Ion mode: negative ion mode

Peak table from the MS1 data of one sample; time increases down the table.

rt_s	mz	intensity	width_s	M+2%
1004	117.228	3.0e0	10	-
1005	242.823	2.0e0	9	-
1006	116.041	5.1e0	11	-
1007	202.861	1.1e1	5	-
1008	125.935	5.1e0	11	-
1009	118.932	1.2e1	17	-
1009	113.992	1.1e1	20	-
1009	789.243	4.1e0	12	-
1010	113.112	4.1e0	9	-
1011	133.000	8.1e0	6	-
1011	433.326	3.0e0	9	-
1012	112.940	4.1e0	9	-
1012	203.867	3.0e0	13	-
1013	178.846	1.1e1	12	-
1013	134.896	9.1e0	6	-
1014	169.881	6.8e0	14	-
1015	132.871	4.1e0	12	-
1015	128.043	4.1e0	6	-
1017	216.861	5.1e0	7	-
1017	113.743	4.1e0	10	-
1018	397.240	9.1e0	12	-
1018	167.884	6.1e0	12	-
1018	100.181	4.7e0	15	-
1019	115.865	5.1e0	7	-
1019	501.153	4.1e0	9	-
1020	118.928	1.5e1	7	-
1020	201.866	1.5e1	7	-
1020	144.889	6.1e0	7	-
1020	927.263	5.3e0	7	-
1021	926.271	1.6e1	8	-
1021	125.931	8.1e0	9	-
1022	184.868	1.0e1	9	-
1023	116.097	1.4e1	9	-
1023	713.198	1.2e1	12	-
1023	116.542	7.8e0	5	-
1023	228.856	7.1e0	6	-
1023	117.386	3.0e0	14	-
1024	368.984	1.2e1	7	-
1024	128.037	7.1e0	7	-
1025	102.934	9.1e0	9	-
